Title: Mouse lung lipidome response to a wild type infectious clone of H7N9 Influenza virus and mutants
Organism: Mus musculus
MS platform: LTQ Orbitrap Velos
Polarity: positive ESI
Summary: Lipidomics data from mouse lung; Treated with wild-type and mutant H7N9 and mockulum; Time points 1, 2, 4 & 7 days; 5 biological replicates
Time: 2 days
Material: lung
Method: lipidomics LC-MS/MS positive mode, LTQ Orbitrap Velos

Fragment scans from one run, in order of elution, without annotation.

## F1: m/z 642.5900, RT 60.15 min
91.1104;16|91.1132;16|100.1126;23|114.9182;18|147.1278;15|194.0984;22|197.8364;17|284.2681;26|350.8999;17|350.9420;19|363.3206;22|383.1889;23|415.7027;21|491.1253;17|532.6923;17|578.5851;44|585.1227;18|601.8408;19|642.5846;100

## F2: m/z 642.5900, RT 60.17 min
155.0500;6|169.2201;8|283.1714;11|284.2822;21|286.3022;11|291.3552;12|305.2863;8|307.1988;6|309.3737;22|311.3127;12|312.3545;9|313.3307;18|314.3384;13|329.3414;6|330.2984;5|361.3336;19|371.4063;5|372.3524;6|373.3788;10|461.4278;5|482.4280;5|501.5400;6|561.5872;9|565.6772;6|578.7682;30|579.6770;30|582.5361;8|589.6411;5|596.6672;5|597.4846;13|606.8116;21|607.7620;15|608.7485;8|623.7440;31|624.5770;100|625.6446;21

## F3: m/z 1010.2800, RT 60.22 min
264.9714;8|266.9679;30|281.0507;71|297.1519;10|324.9739;6|340.9662;60|355.0296;85|371.0959;71|373.9962;7|402.2939;14|415.2424;10|429.1616;68|431.3856;8|433.2993;12|434.2495;18|445.0524;100|503.2213;18|519.1934;36|672.6845;7|713.1165;8|727.6093;40|728.4938;79|729.6932;19|741.4015;8|803.3143;6|810.6367;11|817.3361;6|848.7490;6|869.5328;6|911.0703;8|947.0197;6|950.8376;9|952.0447;7|991.8719;38|992.7947;33|993.8490;7

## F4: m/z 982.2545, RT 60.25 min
206.9678;4|223.0114;6|249.0701;6|251.0096;14|265.0288;7|266.9807;30|281.0125;66|281.8368;6|297.1568;15|299.0318;7|324.9727;18|341.0930;53|355.1071;98|355.9510;4|371.1024;100|415.2386;6|429.1136;68|431.3231;4|445.1424;96|503.2309;14|519.1904;32|521.1686;4|593.2207;8

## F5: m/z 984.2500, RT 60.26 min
207.9935;7|225.0296;5|250.9845;10|267.0540;32|268.0883;9|269.0207;9|281.1165;41|282.1781;13|283.0611;10|297.0937;13|299.0895;7|326.0841;8|327.1051;5|341.0989;59|342.1807;12|343.0682;28|355.1404;100|356.0737;23|357.1496;44|371.0772;65|372.0378;41|373.1523;33|429.0994;49|430.1628;21|431.1099;38|445.1216;69|446.1800;42|447.1839;23|503.2293;8|505.1948;11|519.2292;15|520.2737;15|521.2445;31|750.6019;5|922.9476;5|966.3204;5

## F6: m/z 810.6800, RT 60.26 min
124.9994;5|146.9816;53|184.0730;100|605.5490;10|627.5292;9

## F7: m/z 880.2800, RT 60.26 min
163.0604;5|237.0791;100|238.0796;25|239.0757;22|311.0981;6

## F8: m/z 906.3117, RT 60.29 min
237.0528;4|355.1070;4|371.1910;4|429.1876;16|504.7126;4|506.4065;7|824.7874;6|829.2850;100|845.6610;4|887.7031;7|888.8273;5

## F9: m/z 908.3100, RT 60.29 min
237.1415;11|239.1528;7|281.0519;9|302.0315;7|303.9433;7|341.0039;6|355.0784;8|357.1826;5|371.0868;11|429.0599;21|430.3809;9|431.1634;11|445.0617;15|504.1184;4|519.2356;5|588.7821;4|603.6082;5|609.5291;11|651.4901;6|652.4525;6|667.1285;9|725.1493;4|727.2828;4|808.5609;5|814.0392;6|826.7058;5|829.6370;7|831.3115;100|847.7622;12|848.6931;8|850.0953;11|859.2168;6|862.7960;6|872.7656;5|890.6512;29

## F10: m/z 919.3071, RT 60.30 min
309.1067;18|341.1536;10|385.4157;23|469.3971;25|490.1147;13|491.3753;17|504.5283;16|545.6049;18|560.6820;20|575.7112;15|576.8553;14|577.9437;16|609.2096;32|609.9519;15|676.6628;18|679.9106;13|687.5477;12|734.6301;11|745.5045;21|749.7056;10|753.7365;27|757.7251;19|780.7877;18|801.8610;17|816.6898;12|834.7046;35|837.9613;23|856.0667;13|859.6562;37|861.8027;26|881.3081;21|889.3058;19|900.9351;24|901.8243;100|906.0535;20|910.7948;15

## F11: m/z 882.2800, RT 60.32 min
163.0602;6|237.0792;100|238.0797;44|239.0758;59|240.0776;9|241.0726;5|311.0981;5|313.0954;5

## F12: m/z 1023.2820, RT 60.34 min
201.9380;67|291.3595;39|329.1015;25|355.2787;71|397.4289;28|416.7853;49|447.2917;35|531.2911;97|572.5590;22|573.6379;49|666.3138;45|704.6565;41|711.2595;28|714.2350;98|739.9604;84|743.3894;100|757.9463;49|801.7378;61|918.7626;14|978.7427;76|1005.1604;79|1005.8528;82|1006.8228;80

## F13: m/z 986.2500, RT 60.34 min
250.9874;18|267.1076;21|268.1132;19|270.7924;22|281.1374;52|282.1853;43|283.0618;44|284.9042;23|327.0553;24|341.0646;31|342.1022;35|343.0468;64|344.0524;23|355.0627;70|356.1299;57|357.1520;70|359.0786;20|371.1897;62|372.1892;70|373.2043;80|374.0999;19|375.2137;40|429.2370;27|430.1606;55|431.1844;59|432.2277;26|433.1917;19|445.1775;28|446.1993;38|447.3217;100|448.2122;78|505.0482;25|521.2147;32|901.7080;25|948.8151;18|968.8632;27

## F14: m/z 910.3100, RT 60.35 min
283.0034;34|305.8679;94|314.0881;7|340.9926;7|354.9907;7|356.9489;14|371.1689;18|372.1059;11|373.1806;7|431.3461;9|445.0748;7|447.1422;6|504.4232;12|532.4318;6|536.2138;6|605.6180;14|628.3286;30|649.5511;73|650.6708;54|725.6427;8|767.0094;7|789.4791;10|808.5856;15|815.0396;7|825.4958;9|828.6602;10|833.0651;100|833.7010;20|834.6132;8|849.6061;13|850.6941;32|851.5836;21|861.3319;12|877.3522;11|891.8274;46|892.7617;44

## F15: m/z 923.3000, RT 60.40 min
193.1543;13|274.0111;18|281.0155;21|283.7066;67|306.0579;14|372.2367;35|418.2203;20|517.4382;11|578.6492;14|583.2386;50|623.5138;20|633.4672;9|663.6713;44|681.6190;11|713.5601;24|752.7247;6|753.5118;9|835.9352;28|838.4196;22|846.3694;71|860.3739;18|861.1373;29|863.6932;24|864.7198;23|865.7760;19|867.7502;9|874.7220;16|881.9407;18|905.9158;100|906.6887;38

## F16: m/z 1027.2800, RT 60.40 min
248.9515;5|259.3265;4|267.1339;27|400.2398;4|401.1833;12|403.6710;9|404.4332;13|428.9637;10|431.4869;11|436.9080;6|451.2403;11|478.3486;6|490.3860;5|505.2307;8|690.9478;6|706.5381;9|711.3613;17|714.7034;5|742.4102;5|745.7197;12|754.7021;16|777.7253;8|792.6206;5|809.6565;9|811.5217;6|836.5397;8|909.2776;14|928.0209;9|963.9229;17|968.2402;9|991.7563;15|995.6945;7|997.7684;15|1008.9790;20|1009.8262;100|1010.9265;7

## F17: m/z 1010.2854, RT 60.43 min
221.0747;9|281.0779;13|297.1939;9|325.0094;13|341.3496;8|342.2274;52|343.1179;9|355.2072;61|358.0412;6|359.2982;15|371.1676;100|372.0510;9|373.2419;9|385.1910;13|389.4405;6|402.2582;9|415.0013;8|429.1437;15|430.1774;15|431.2126;13|445.1423;32|446.1462;18|519.3704;6|520.2503;22|521.2739;9|578.1140;12|595.2183;8|653.5950;10|788.3348;6|915.0986;18|924.9501;28|933.7800;10|947.3623;10|963.3842;9|977.3101;12|993.9552;14

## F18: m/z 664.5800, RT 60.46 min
287.2359;5|288.2113;7|341.2862;24|342.2949;46|343.2752;30|362.2767;6|363.2589;4|552.4409;10|607.5021;9|608.4474;76|629.5911;23|646.6052;12|647.5861;100

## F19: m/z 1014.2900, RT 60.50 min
248.9562;21|281.0313;46|283.0304;35|341.0961;18|342.9410;33|355.3053;43|357.0804;43|358.0717;32|371.0719;27|372.1257;30|373.2261;31|416.2333;26|429.1624;20|431.1876;36|432.2028;28|445.2159;23|446.2386;23|447.1566;29|448.1673;29|505.2503;22|595.2709;20|739.6129;19|756.6248;18|767.7428;20|776.7936;21|784.5204;19|810.7836;25|852.8096;23|938.6481;33|955.8998;22|965.3104;42|979.5107;26|982.3380;46|984.5460;21|996.0283;100|996.8917;87

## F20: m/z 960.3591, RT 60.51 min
285.2352;12|328.3596;12|349.2310;10|351.2509;10|375.2805;14|555.2715;13|581.6069;11|603.6393;10|656.2543;12|707.5347;15|717.6819;12|729.8700;12|743.8000;11|773.7761;15|784.5575;12|788.0007;21|790.6448;13|806.6777;13|812.5575;14|814.7963;11|815.8206;13|819.6102;11|821.9554;13|830.5087;13|858.6755;19|878.6035;20|898.1168;34|901.9677;13|902.7377;23|915.5289;11|916.3029;23|925.9650;37|928.3422;12|942.2697;100|942.9541;74|943.8319;32

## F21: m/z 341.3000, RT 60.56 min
81.0848;26|83.0936;17|95.0838;38|97.1041;33|109.0751;25|111.1028;18|123.0426;21|125.0936;4|137.0809;22|151.1541;8|165.1085;5|179.1317;4|249.2199;17|265.2690;5|266.2628;7|267.2559;49|281.2030;5|285.2752;100|286.0912;4|323.2138;8|324.9023;8

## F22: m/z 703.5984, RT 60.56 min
184.0731;100|339.2894;12|340.2927;15

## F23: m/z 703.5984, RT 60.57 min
183.9879;75|313.3221;4|339.3517;23|340.3786;33|364.2480;100|365.2130;93|390.3633;18|391.3487;18|685.6683;65

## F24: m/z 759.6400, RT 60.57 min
183.9774;100|184.9582;5|392.2542;4|618.6477;22|661.5897;12|741.7007;14

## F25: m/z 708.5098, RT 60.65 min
184.0731;22|185.0769;5|439.2030;6|495.2656;71|551.3276;100|607.3903;57|663.4520;11

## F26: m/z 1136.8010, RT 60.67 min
632.7202;25|650.6803;5|956.7885;7|974.8502;6|1118.8459;100

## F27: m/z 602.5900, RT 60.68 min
247.2541;12|264.2502;70|265.2046;55|282.2849;4|321.2358;11|339.3258;7|529.4777;10|572.6035;16|584.5978;100|585.5344;6

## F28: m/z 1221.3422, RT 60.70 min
251.0659;10|281.0787;7|355.1147;16|357.2177;7|372.0274;6|415.1906;11|429.1771;22|430.1538;14|431.2719;19|445.2715;25|502.8869;24|505.1879;18|506.5000;19|702.5417;7|815.2498;11|1162.8224;12|1164.0049;30|1170.8280;30|1186.1616;21|1187.2172;100|1187.9641;21

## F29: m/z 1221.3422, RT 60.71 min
267.0059;11|282.1170;12|328.0228;7|341.1215;12|355.1507;10|356.0718;16|415.9937;17|429.1296;16|430.3884;34|446.3644;15|503.1856;28|519.1708;13|608.3138;10|616.7502;17|782.7904;10|1143.2784;30|1157.9902;8|1185.6586;52|1186.5023;100|1195.0355;5

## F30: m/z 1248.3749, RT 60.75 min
265.0434;6|269.0768;5|281.0996;36|282.0526;11|295.2209;6|324.9463;21|341.1100;39|355.0787;71|356.2034;59|359.0936;48|371.1184;15|429.0814;68|430.1244;26|444.7939;12|446.2574;15|503.0878;89|1045.6927;12|1185.6204;38|1186.4305;100|1207.3848;10
